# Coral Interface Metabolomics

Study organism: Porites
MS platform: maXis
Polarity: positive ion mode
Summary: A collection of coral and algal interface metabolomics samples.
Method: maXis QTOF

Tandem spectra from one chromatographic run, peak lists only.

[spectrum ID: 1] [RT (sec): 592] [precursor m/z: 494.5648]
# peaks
494.5611[999]
80.9451[155]
155.0350[153]
152.0029[150]
363.1670[146]
175.1427[144]
242.8414[142]
189.0848[135]
286.2508[131]
114.0657[129]
134.0617[126]
237.1075[126]
253.0327[126]
121.0943[120]
309.1971[116]
435.2005[116]
461.3347[116]
270.3115[113]
$$$$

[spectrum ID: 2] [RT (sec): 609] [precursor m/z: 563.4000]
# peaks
563.3962[999]
561.4415[227]
560.5210[153]
109.0639[149]
320.2334[133]
133.0824[123]
310.3047[115]
282.2882[111]
210.0748[109]
310.3327[109]
543.7315[109]
317.2061[107]
414.2448[107]
135.1197[105]
186.1215[105]
258.8130[103]
328.0318[103]
238.1084[102]
$$$$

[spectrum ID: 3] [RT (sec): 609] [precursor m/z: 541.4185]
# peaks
541.4161[999]
539.4153[146]
370.1462[91]
97.0981[88]
80.9698[79]
141.0977[79]
209.1912[79]
144.0719[78]
225.0620[78]
477.3656[74]
222.7805[70]
278.3040[70]
534.4359[67]
206.0861[65]
215.1765[65]
223.0891[65]
133.0846[63]
345.2495[62]
$$$$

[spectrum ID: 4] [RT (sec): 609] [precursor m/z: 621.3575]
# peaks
563.4012[999]
587.4688[312]
564.4067[293]
619.3947[178]
588.4585[144]
491.2948[129]
619.4393[125]
281.1533[119]
563.3456[117]
619.4489[117]
372.3755[113]
383.1433[113]
619.4155[113]
133.0824[109]
362.9228[107]
419.3136[107]
475.4868[107]
565.4804[107]
$$$$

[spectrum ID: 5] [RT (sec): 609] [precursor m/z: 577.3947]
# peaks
541.4163[999]
542.4203[365]
543.4138[150]
575.4042[147]
80.9455[141]
460.1889[125]
559.4791[120]
107.0820[115]
235.1296[113]
541.4811[109]
296.2537[107]
490.0399[107]
255.1069[106]
313.2852[106]
190.0473[100]
242.8341[97]
249.1382[97]
312.3355[97]
$$$$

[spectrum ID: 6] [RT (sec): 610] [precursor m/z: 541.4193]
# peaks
541.4194[999]
125.1325[181]
227.1788[155]
282.2882[153]
196.8685[151]
279.1574[151]
163.1503[142]
312.9758[134]
205.2340[129]
525.5013[129]
81.0630[127]
451.2567[127]
508.4677[127]
135.1222[125]
368.1188[125]
449.2320[125]
149.1460[123]
365.1840[123]
$$$$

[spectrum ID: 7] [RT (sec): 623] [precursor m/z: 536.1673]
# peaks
299.0582[999]
359.0292[438]
281.0493[327]
282.0505[290]
300.0653[285]
301.0564[250]
282.2781[248]
417.0336[233]
149.0441[231]
344.9746[207]
223.0602[170]
167.0529[165]
124.0322[150]
361.0179[150]
283.2805[141]
299.3044[141]
147.0688[139]
168.0558[139]
$$$$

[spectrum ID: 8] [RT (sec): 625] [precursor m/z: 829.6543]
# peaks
731.6832[999]
732.6851[922]
749.6934[330]
243.0640[186]
526.2885[183]
204.0881[176]
258.8181[162]
444.2032[162]
733.6938[154]
394.8592[145]
189.0570[138]
316.7693[138]
512.8380[135]
543.0610[133]
556.8083[133]
125.1282[130]
620.9088[130]
702.4455[130]
$$$$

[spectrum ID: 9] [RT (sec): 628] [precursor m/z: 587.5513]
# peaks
587.5474[999]
255.1181[148]
123.0405[144]
184.1320[140]
268.0225[136]
138.9048[128]
471.2255[128]
181.0910[124]
182.9013[124]
267.2420[122]
90.9144[120]
343.1275[113]
416.1310[109]
196.8661[107]
82.9428[105]
573.3970[105]
232.9905[103]
97.0381[101]
$$$$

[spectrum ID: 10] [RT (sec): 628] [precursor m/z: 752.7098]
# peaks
432.6922[999]
490.6531[726]
430.6956[697]
488.6586[598]
374.7359[462]
485.6960[452]
434.6830[443]
486.6610[421]
256.8198[397]
372.7384[382]
254.8188[377]
429.7302[317]
376.7376[254]
425.7481[215]
428.7052[203]
436.6836[203]
287.2039[201]
211.0454[194]
$$$$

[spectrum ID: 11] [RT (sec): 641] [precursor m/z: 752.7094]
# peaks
432.6901[999]
430.6976[741]
486.6575[539]
488.6580[539]
428.6982[357]
485.6925[343]
374.7268[295]
434.6899[253]
378.7259[242]
427.7375[242]
483.7005[239]
371.7641[223]
541.6417[219]
376.7254[203]
436.6921[182]
480.7472[180]
312.7868[168]
545.3654[168]
$$$$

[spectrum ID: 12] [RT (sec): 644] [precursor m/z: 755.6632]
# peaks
488.6534[999]
432.6876[857]
434.6866[740]
430.6943[511]
546.6166[449]
486.6563[367]
428.6970[332]
254.8192[328]
372.7425[317]
374.7311[252]
485.6887[244]
312.7804[242]
256.8172[235]
376.7279[235]
431.7200[235]
258.8166[227]
487.6821[216]
541.6528[162]
$$$$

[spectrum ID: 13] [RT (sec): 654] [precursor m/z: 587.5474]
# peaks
587.5492[999]
254.8204[184]
96.9186[133]
283.2689[131]
331.2133[125]
256.1159[123]
532.2767[121]
161.1310[119]
195.0883[116]
276.1608[116]
131.1614[112]
164.9996[112]
231.0977[112]
237.0986[108]
311.1510[108]
188.0122[106]
190.0210[106]
225.8812[104]
$$$$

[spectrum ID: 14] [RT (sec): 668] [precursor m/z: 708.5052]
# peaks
607.3849[999]
663.4505[860]
664.4492[557]
551.3232[513]
495.2591[403]
552.3275[338]
608.3912[235]
551.3969[171]
510.9929[150]
313.0550[137]
311.1831[133]
609.4073[131]
496.2617[127]
648.3413[127]
172.1132[123]
168.0379[114]
337.3635[114]
552.3981[114]
$$$$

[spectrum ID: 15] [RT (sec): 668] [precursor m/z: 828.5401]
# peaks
166.0946[999]
165.1108[359]
124.0849[146]
168.1127[144]
731.6675[142]
167.0990[127]
164.0806[125]
163.0934[122]
164.1207[112]
685.4391[108]
164.8143[80]
145.0897[79]
125.0696[77]
148.0934[72]
262.0521[70]
267.0638[70]
452.8413[70]
165.9468[69]
$$$$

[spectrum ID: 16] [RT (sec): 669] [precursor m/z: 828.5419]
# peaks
166.0970[999]
165.1118[375]
167.0965[242]
731.6860[181]
164.1132[156]
107.0533[120]
165.1368[118]
541.4125[115]
732.6710[115]
360.8095[111]
141.0837[110]
148.0809[108]
365.7882[106]
686.4393[106]
708.9560[106]
707.7973[103]
628.6296[101]
233.0196[100]
$$$$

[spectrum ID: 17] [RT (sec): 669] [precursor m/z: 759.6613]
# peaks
490.6517[999]
548.6129[767]
546.6149[523]
488.6544[437]
254.8229[433]
256.8216[324]
486.6662[244]
432.6905[236]
97.0725[230]
430.6960[222]
258.8212[220]
428.6947[213]
436.6848[207]
196.8609[203]
490.7037[203]
374.7349[201]
360.8345[195]
314.7813[191]
$$$$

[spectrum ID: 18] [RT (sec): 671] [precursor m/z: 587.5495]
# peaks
587.5488[999]
351.0825[164]
227.2007[156]
164.9205[145]
215.0494[134]
330.0638[134]
459.3247[134]
262.0288[130]
213.0020[128]
266.1056[125]
254.8270[123]
567.1066[121]
525.2919[119]
104.0069[115]
459.3689[115]
195.0883[112]
441.2850[112]
176.0754[110]
$$$$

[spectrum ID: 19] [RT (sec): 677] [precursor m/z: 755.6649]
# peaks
490.6538[999]
432.6945[924]
436.6866[596]
254.8252[500]
546.6102[488]
486.6568[483]
434.6867[473]
430.6959[420]
256.8165[405]
428.7001[398]
374.7358[396]
376.7295[280]
219.0637[222]
541.6694[212]
579.4864[205]
544.6127[195]
543.6464[193]
483.6934[183]
$$$$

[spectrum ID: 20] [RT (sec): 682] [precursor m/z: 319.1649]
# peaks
319.1635[999]
79.9960[183]
213.1089[181]
192.0669[137]
80.9483[131]
263.1161[131]
137.0863[125]
212.1072[123]
278.1422[118]
82.9440[114]
131.0810[110]
215.0890[108]
259.1456[106]
261.1064[106]
264.1263[104]
151.1089[98]
238.1145[98]
248.1538[96]
$$$$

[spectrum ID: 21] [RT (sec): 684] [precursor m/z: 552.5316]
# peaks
278.2837[999]
296.2946[420]
279.2863[303]
550.6239[272]
297.2906[223]
266.2813[219]
198.8591[201]
278.2044[178]
135.1381[149]
267.2921[145]
278.3264[145]
400.9965[145]
107.1416[133]
173.1559[131]
233.0040[131]
225.0321[129]
215.1210[125]
190.9966[123]
$$$$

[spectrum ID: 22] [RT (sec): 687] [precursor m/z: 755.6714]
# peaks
486.6607[999]
432.6943[911]
430.6971[876]
434.6932[860]
488.6554[759]
492.6512[593]
376.7400[511]
546.6174[451]
254.8228[347]
383.7592[300]
372.7342[287]
428.6974[280]
370.7362[274]
544.6157[261]
427.7437[255]
401.1544[243]
487.6892[227]
374.7375[217]
$$$$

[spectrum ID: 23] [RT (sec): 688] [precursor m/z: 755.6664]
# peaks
488.6545[999]
434.6904[799]
432.6889[594]
374.7381[490]
430.6910[474]
483.6981[312]
256.8188[301]
376.7283[279]
546.6132[255]
486.6540[248]
254.8239[215]
372.7403[204]
487.6874[197]
544.6144[197]
428.7040[188]
545.6483[186]
489.6826[177]
436.6882[166]
$$$$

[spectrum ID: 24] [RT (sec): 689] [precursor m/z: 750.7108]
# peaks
430.6946[999]
432.6927[884]
372.7339[548]
488.6550[472]
374.7301[358]
428.6950[356]
370.7361[334]
434.6862[311]
427.7370[274]
490.6508[260]
483.6944[202]
258.8112[196]
378.7282[192]
486.6588[190]
316.7781[175]
254.8233[173]
318.7732[171]
376.7249[171]
$$$$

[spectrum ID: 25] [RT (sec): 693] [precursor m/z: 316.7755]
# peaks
80.9473[999]
115.0869[799]
191.9326[799]
256.1200[789]
213.1109[736]
131.0883[673]
257.1281[673]
134.0777[662]
106.0378[610]
107.0227[599]
81.9677[589]
82.9479[558]
256.8125[547]
97.0612[515]
245.0798[515]
278.1286[515]
198.9916[494]
176.1225[484]
$$$$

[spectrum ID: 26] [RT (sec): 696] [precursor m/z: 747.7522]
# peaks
428.6982[999]
374.7307[628]
430.6963[443]
372.7338[434]
432.6909[424]
425.7383[373]
316.7757[300]
370.7349[291]
427.7369[239]
196.8576[235]
369.7761[225]
479.7717[223]
481.7019[223]
371.7700[216]
314.7815[204]
317.2105[185]
478.7602[178]
256.8197[166]
$$$$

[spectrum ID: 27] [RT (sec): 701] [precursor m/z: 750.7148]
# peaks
430.6940[999]
374.7357[456]
432.6925[415]
483.6989[317]
488.6543[295]
434.6914[291]
428.6930[283]
256.8196[258]
425.7426[210]
428.7800[205]
486.6592[199]
370.7425[197]
254.8220[187]
429.7383[173]
427.7390[169]
372.7331[165]
376.7315[165]
369.7755[155]
$$$$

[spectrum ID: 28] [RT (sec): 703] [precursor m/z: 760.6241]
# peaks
490.6534[999]
430.6950[777]
548.6053[730]
488.6612[681]
546.6105[494]
254.8237[440]
550.6078[410]
432.6926[357]
372.7348[339]
256.8204[334]
374.7357[324]
428.7026[250]
486.6617[232]
258.8118[202]
544.6182[199]
198.8598[195]
434.6989[195]
604.5712[190]
$$$$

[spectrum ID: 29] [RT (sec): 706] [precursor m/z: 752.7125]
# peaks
430.6949[999]
432.6940[935]
488.6570[907]
434.6873[527]
374.7323[440]
258.8116[295]
372.7390[271]
492.6530[255]
428.6972[245]
487.6871[213]
481.2605[199]
483.7061[193]
429.7345[183]
196.8675[167]
540.6953[165]
145.1051[155]
256.8954[155]
294.9594[153]
$$$$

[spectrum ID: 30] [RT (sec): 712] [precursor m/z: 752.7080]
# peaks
430.6928[999]
432.6881[876]
428.7013[610]
372.7365[588]
486.6577[512]
434.6869[354]
374.7336[337]
196.8627[268]
376.7319[268]
483.6952[268]
254.8197[266]
485.6868[263]
488.6535[263]
370.7490[239]
256.8198[212]
481.6926[192]
429.7248[185]
312.7701[182]
$$$$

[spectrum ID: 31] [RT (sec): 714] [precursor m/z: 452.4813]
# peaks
452.4810[999]
228.2288[333]
284.2940[245]
200.1972[152]
256.2666[131]
299.1118[117]
116.1064[112]
450.4725[112]
198.8711[106]
278.1292[105]
127.0727[100]
86.0913[97]
168.0416[97]
257.2629[97]
196.8689[96]
295.1335[91]
200.8580[87]
214.2538[84]
$$$$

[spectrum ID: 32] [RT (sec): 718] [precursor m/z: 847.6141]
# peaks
749.6488[999]
750.6528[454]
751.6530[430]
767.6586[340]
752.6552[228]
768.6658[141]
434.6886[118]
430.6946[103]
769.6594[102]
732.6412[100]
753.6570[95]
312.0926[93]
770.6473[90]
492.6501[82]
413.1725[76]
527.6597[75]
432.6969[73]
441.4905[73]
$$$$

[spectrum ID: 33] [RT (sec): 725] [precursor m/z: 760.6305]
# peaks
492.6517[999]
548.6149[739]
432.6924[522]
550.6061[494]
430.6958[489]
490.6544[403]
196.8612[400]
428.7005[398]
546.6238[384]
434.6885[360]
488.6545[310]
254.8263[296]
256.8216[289]
370.7456[289]
544.6245[281]
316.7753[212]
436.6897[203]
552.6109[200]
$$$$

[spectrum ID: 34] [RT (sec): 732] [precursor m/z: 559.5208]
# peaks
559.5196[999]
254.8222[39]
387.2470[26]
242.9414[25]
414.2644[25]
124.0837[25]
173.0763[24]
176.0258[23]
387.0436[23]
123.0363[22]
449.3109[22]
162.0107[21]
447.1728[21]
147.0158[20]
479.3347[19]
191.0257[19]
171.0398[19]
427.2349[19]
$$$$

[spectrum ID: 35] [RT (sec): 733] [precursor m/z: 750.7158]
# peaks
430.6970[999]
432.6953[802]
374.7401[422]
483.7035[394]
428.6996[373]
434.6933[332]
486.6623[298]
372.7401[261]
429.7434[212]
427.7312[206]
485.7039[204]
488.6660[191]
370.7461[176]
393.1647[174]
538.7031[165]
370.7921[163]
428.7648[156]
439.0381[156]
$$$$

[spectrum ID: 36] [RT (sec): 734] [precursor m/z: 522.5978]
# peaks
522.5916[999]
233.0221[143]
337.1176[141]
362.2615[137]
147.0085[135]
138.9094[133]
196.8642[128]
432.9839[128]
345.2433[122]
344.1950[114]
520.5855[112]
373.2364[110]
210.8888[108]
450.2783[106]
212.0509[98]
258.8111[98]
347.0296[94]
501.0334[94]
$$$$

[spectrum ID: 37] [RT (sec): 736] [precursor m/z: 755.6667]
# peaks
488.6546[999]
254.8204[528]
430.6987[427]
434.6929[422]
432.6960[405]
490.6546[396]
544.6169[280]
198.8637[220]
486.6583[209]
428.7101[187]
376.7378[178]
423.0153[167]
488.7191[163]
140.8999[158]
372.7355[158]
238.9996[156]
217.1214[154]
256.8206[154]
$$$$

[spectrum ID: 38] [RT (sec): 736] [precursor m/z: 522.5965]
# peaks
522.5934[999]
104.0087[221]
233.1294[162]
258.8139[160]
162.9958[145]
256.8189[145]
345.1917[145]
140.9008[141]
181.0958[137]
147.0223[135]
281.1310[124]
267.1242[122]
345.0550[116]
218.9201[114]
104.0432[109]
116.9906[109]
254.8190[109]
109.0642[107]
$$$$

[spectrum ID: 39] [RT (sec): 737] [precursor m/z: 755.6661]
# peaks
488.6552[999]
432.6963[777]
490.6506[733]
434.6892[473]
486.6553[457]
428.6942[409]
430.7010[377]
260.8189[342]
374.7267[322]
254.8181[284]
429.7341[280]
546.6123[246]
485.6962[211]
258.8157[206]
140.0705[198]
544.6108[182]
99.9657[155]
399.2844[155]
$$$$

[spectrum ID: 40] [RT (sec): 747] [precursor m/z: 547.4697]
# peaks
196.8641[999]
80.9473[839]
256.8167[574]
545.3708[537]
237.0275[506]
124.0964[475]
187.0018[469]
209.0797[419]
223.2056[419]
104.0087[407]
140.9092[407]
528.5713[407]
259.1112[401]
296.2922[401]
147.0126[382]
206.0211[382]
168.0338[376]
287.9006[376]
$$$$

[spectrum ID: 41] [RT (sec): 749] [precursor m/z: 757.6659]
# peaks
436.6834[999]
546.6121[934]
432.6900[892]
430.6922[803]
376.7273[752]
544.6185[752]
256.8178[742]
434.6886[654]
312.7773[565]
494.6503[495]
486.6576[481]
316.7733[467]
428.6998[458]
548.5949[430]
370.7304[397]
343.3168[388]
186.1568[369]
485.6956[360]
$$$$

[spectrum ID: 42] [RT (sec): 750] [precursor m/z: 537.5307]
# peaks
282.2763[999]
299.3045[229]
283.2797[197]
281.3002[181]
298.2706[163]
233.0768[134]
216.9266[120]
496.3305[119]
134.9948[103]
222.1014[103]
481.2673[102]
316.3209[97]
189.0264[95]
217.0350[92]
148.0383[88]
167.0529[88]
299.0006[88]
304.9700[88]
$$$$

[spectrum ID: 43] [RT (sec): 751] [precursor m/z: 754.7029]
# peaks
432.6937[999]
430.6932[582]
488.6550[577]
434.6859[318]
428.6959[272]
436.6819[259]
256.8194[255]
485.6899[249]
372.7354[239]
254.8215[222]
492.6501[220]
486.6510[212]
374.7400[195]
427.7203[191]
227.0495[149]
599.9504[135]
123.0396[129]
107.0531[125]
$$$$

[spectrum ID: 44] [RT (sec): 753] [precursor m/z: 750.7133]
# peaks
430.6969[999]
432.6908[745]
488.6532[502]
428.7001[479]
372.7342[356]
483.7024[321]
374.7365[301]
434.6808[287]
486.6592[275]
427.7318[257]
485.6911[238]
536.6776[236]
429.7357[229]
480.7428[224]
314.7824[220]
254.8217[215]
425.7365[194]
256.8158[190]
$$$$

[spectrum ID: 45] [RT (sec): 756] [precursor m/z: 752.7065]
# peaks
432.6931[999]
430.6939[882]
488.6526[767]
256.8190[528]
709.3818[474]
428.6953[373]
710.3859[324]
711.3758[324]
372.7410[293]
480.7326[286]
374.7367[277]
429.7261[272]
434.6858[270]
486.6539[267]
436.6920[256]
254.8163[249]
196.8568[235]
485.6897[211]
$$$$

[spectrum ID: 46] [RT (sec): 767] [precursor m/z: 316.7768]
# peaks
82.9446[999]
315.1789[943]
80.9445[776]
198.8644[601]
140.9003[489]
229.1106[454]
196.1032[447]
259.1410[440]
256.1182[412]
261.1385[412]
212.1095[384]
200.8558[377]
279.1355[377]
138.9058[370]
237.1242[363]
257.1065[363]
162.0788[342]
258.1211[335]
$$$$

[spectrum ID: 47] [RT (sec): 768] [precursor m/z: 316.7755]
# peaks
80.9455[999]
256.1097[989]
82.9427[951]
198.8633[866]
235.2063[657]
143.9647[628]
262.1594[609]
233.0831[580]
261.1132[542]
190.0949[533]
249.1697[514]
277.1446[504]
315.1754[485]
138.9032[466]
213.0067[447]
133.0549[438]
236.1127[419]
146.8821[390]
$$$$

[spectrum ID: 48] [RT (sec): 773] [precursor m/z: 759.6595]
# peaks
546.6160[999]
432.6956[842]
374.7254[647]
256.8177[547]
548.6112[536]
258.8196[528]
434.6784[486]
254.8208[432]
430.6938[425]
544.6265[344]
428.6984[321]
550.5991[302]
372.7584[299]
486.6587[276]
206.8886[272]
511.7135[272]
123.0374[268]
396.8195[268]
$$$$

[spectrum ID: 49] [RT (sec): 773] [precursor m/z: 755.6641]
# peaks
488.6525[999]
430.6874[814]
546.6135[651]
434.6826[637]
486.6566[557]
432.6905[517]
256.8172[400]
260.8071[291]
370.7371[268]
314.7738[263]
544.6121[248]
540.6917[240]
258.8170[237]
428.7003[237]
254.8209[231]
372.7406[225]
374.7280[220]
639.3194[214]
$$$$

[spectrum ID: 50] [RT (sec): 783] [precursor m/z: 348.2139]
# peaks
206.1404[999]
248.1529[411]
165.1097[331]
107.0619[266]
230.1390[214]
148.0857[195]
255.1271[172]
207.1318[170]
189.1161[163]
184.0237[132]
108.0412[130]
119.0467[121]
196.8942[121]
264.1243[119]
291.1513[119]
162.9984[115]
250.1632[115]
190.0983[111]
$$$$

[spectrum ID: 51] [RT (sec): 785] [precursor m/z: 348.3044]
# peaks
206.1920[999]
230.1992[488]
148.1265[430]
248.2143[388]
165.1543[235]
189.1623[234]
207.1790[159]
149.1405[157]
249.2197[148]
191.1389[138]
231.2001[137]
195.1712[128]
293.2428[113]
162.1383[106]
124.1149[103]
83.0821[98]
107.0835[98]
125.1276[98]
$$$$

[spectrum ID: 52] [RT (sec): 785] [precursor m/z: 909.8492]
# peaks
713.8621[999]
731.8802[979]
714.8610[653]
732.8879[492]
749.8975[458]
227.0086[301]
656.8348[254]
750.8883[236]
218.9713[218]
659.7957[201]
695.8359[195]
711.8546[181]
735.8240[175]
715.8619[173]
697.7946[171]
751.8954[167]
696.8525[159]
712.8436[159]
$$$$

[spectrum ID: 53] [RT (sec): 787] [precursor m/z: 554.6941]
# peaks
312.3701[999]
216.9753[304]
227.0107[289]
313.3744[264]
218.9774[186]
536.6831[157]
298.3517[109]
312.2773[106]
192.8540[104]
139.0686[91]
476.2497[90]
535.4413[87]
80.9643[86]
197.0624[86]
551.6829[84]
282.3521[83]
227.0405[81]
242.9166[81]
$$$$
